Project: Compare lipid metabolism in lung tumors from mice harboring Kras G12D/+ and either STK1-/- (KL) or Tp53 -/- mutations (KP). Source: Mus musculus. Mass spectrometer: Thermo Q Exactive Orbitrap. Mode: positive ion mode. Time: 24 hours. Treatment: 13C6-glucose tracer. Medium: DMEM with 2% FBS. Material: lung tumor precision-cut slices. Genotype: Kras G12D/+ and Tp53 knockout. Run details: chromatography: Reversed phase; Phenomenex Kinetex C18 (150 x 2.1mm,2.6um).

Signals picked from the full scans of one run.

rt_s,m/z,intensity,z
901,813.637,9.4e5,-
902,851.758,1.7e6,-
902,1515.007,1.4e6,1
902,849.752,3.4e6,-
903,716.634,1.5e6,-
903,865.714,5.3e6,-
903,808.776,4.8e6,1
903,664.660,2.0e6,1
904,754.692,1.1e6,-
905,1533.406,2.5e6,1
905,612.593,1.0e6,-
906,869.747,6.7e6,-
906,648.688,2.3e6,1
906,1555.394,1.2e6,1
906,678.738,9.3e5,-
906,636.647,9.2e6,1
906,638.654,5.8e6,-
906,614.624,5.3e6,1
906,709.692,3.0e6,-
906,688.601,2.6e6,1
906,641.664,1.0e6,-
906,742.635,1.0e6,1
906,643.672,9.5e5,-
907,668.705,3.0e6,1
907,662.684,2.7e6,1
907,1511.420,1.8e6,-
907,660.677,1.7e6,-
907,664.691,3.3e6,1
908,635.644,1.1e7,-
908,1322.265,9.6e6,1
908,646.681,2.7e6,1
908,658.670,2.3e6,1
908,644.674,2.1e6,1
908,710.696,1.6e6,-
908,667.702,1.6e6,-
908,642.668,1.3e6,-
908,652.700,1.3e6,-
908,870.752,3.5e6,1
908,1509.414,2.4e6,1
908,639.658,2.4e6,-
908,1531.395,2.3e6,1
908,640.661,2.2e6,-
908,661.681,1.3e6,-
909,1350.374,1.7e6,-
909,856.716,1.4e6,-
909,608.634,1.2e6,1
910,1348.281,2.4e6,1
910,1351.374,2.3e6,1
910,1491.008,2.0e6,1
910,623.504,1.4e6,1
911,556.530,5.8e6,1
911,1326.299,5.5e6,1
911,1473.974,1.9e6,1
912,661.659,2.8e6,1
912,566.559,2.3e6,-
912,1354.371,1.3e6,1
913,832.775,7.5e6,1
913,1352.316,2.1e6,1
913,1535.424,1.3e6,1
913,1374.296,1.1e6,1
913,698.642,7.4e6,1
913,583.566,6.4e6,1
913,849.705,3.9e6,1
913,1471.963,3.5e6,1
913,640.639,1.8e6,-
913,1557.410,1.4e6,-
913,714.617,9.5e5,1
914,575.504,4.3e6,-
914,1040.771,1.9e6,1
914,735.708,1.3e6,-
915,846.695,1.1e7,1
915,718.635,1.8e6,1
915,834.780,1.3e6,-
915,886.803,1.3e6,-
915,852.646,1.2e6,-
915,952.777,1.2e6,-
915,914.818,2.4e6,-
915,650.609,1.5e6,-
915,1558.415,1.4e6,1
916,598.577,9.7e5,1
917,634.651,4.7e6,1
917,866.768,2.2e6,-
917,1735.570,2.3e6,-
917,1737.578,2.2e6,1
917,915.821,1.9e6,-
917,921.694,1.8e6,-
917,1741.562,1.0e6,1
918,579.535,3.0e6,1
918,576.507,1.7e6,1
918,856.681,1.3e6,1
918,988.918,1.1e6,-
919,537.524,7.0e6,1
919,986.911,4.3e6,-
919,867.728,4.2e6,-
919,1416.991,1.6e6,-
919,604.538,1.5e6,-
919,922.699,1.3e6,1
919,897.731,4.5e6,1
919,918.824,1.7e6,-
919,1740.526,1.2e6,-
920,865.766,3.4e6,-
920,906.812,3.0e6,1
920,610.575,1.5e6,-
920,609.524,1.3e6,-
920,1399.965,1.4e6,1
921,607.566,7.3e6,1
921,1736.574,3.0e6,-
921,889.751,1.9e6,-
921,645.613,1.4e6,1
921,1417.995,1.4e6,-
921,919.827,1.2e6,-
922,880.815,7.9e6,1
922,642.603,5.1e6,1
922,603.535,3.4e6,-
922,647.459,1.1e6,1
923,878.762,2.5e6,1
923,903.720,1.5e6,-
923,882.762,7.1e6,-
923,887.746,6.7e6,1
923,864.803,3.1e6,1
924,947.709,1.3e6,1
924,1741.524,1.1e6,-
924,987.915,2.9e6,-
924,781.460,1.4e6,1
925,875.724,4.3e6,-
925,829.748,2.1e6,-
925,605.549,2.7e6,1
925,933.809,1.8e6,1
925,610.586,1.3e6,-
926,922.727,1.3e6,-
926,656.583,9.9e5,1
926,828.745,3.2e6,-
926,624.593,1.4e6,1
926,674.609,1.1e6,-
927,894.696,9.5e5,-
928,927.803,1.0e7,-
928,702.676,3.0e6,1
928,929.807,1.1e6,-
928,932.806,3.5e6,-
928,899.731,1.6e6,-
929,692.634,4.5e6,1
929,684.665,2.2e6,1
929,879.733,2.2e6,-
929,939.791,1.2e6,1
929,671.629,9.3e5,-
929,928.805,3.2e6,-
929,1495.030,1.1e6,-
930,861.729,9.9e5,1
930,1477.000,1.3e6,-
931,974.809,2.5e6,-
931,664.701,2.1e6,-
931,823.679,2.1e6,-
931,668.619,1.6e6,-
932,656.674,9.5e6,1
932,674.642,2.8e6,1
932,949.805,2.7e6,-
932,666.707,2.4e6,1
932,1475.996,1.9e6,-
932,896.752,1.6e6,-
932,633.582,1.5e6,1
932,1478.004,9.3e5,-
933,696.687,8.5e6,1
933,625.519,2.4e6,1
933,660.687,2.2e6,1
933,1493.023,2.1e6,1
933,662.694,1.9e6,1
933,1447.963,1.8e6,1
933,931.815,9.4e5,-
933,845.749,6.8e6,1
933,573.488,2.6e6,1
933,670.721,1.9e6,1
933,946.726,1.8e6,-
933,665.704,1.6e6,-
933,936.833,1.2e6,-
933,824.683,1.1e6,1
934,975.812,1.2e7,1
934,972.802,6.2e6,1
934,1425.981,4.9e6,1
934,948.802,3.5e6,-
934,897.694,2.2e6,-
934,669.622,9.7e5,-
934,1443.008,5.1e6,1
934,742.650,2.4e6,-
935,957.810,1.5e6,-
935,904.776,9.8e5,-
935,1427.988,1.8e6,-
935,939.843,1.3e6,-
935,897.758,1.0e6,-
936,780.708,2.4e6,1
936,956.807,2.4e6,-
937,609.582,5.7e6,1
937,888.823,3.5e6,-
937,627.612,3.4e6,1
937,890.831,1.7e6,-
937,893.840,1.1e6,-
937,859.756,1.1e6,-
937,897.854,9.8e5,1
937,947.728,9.7e5,-
937,885.814,7.7e6,1
937,881.739,7.2e6,-
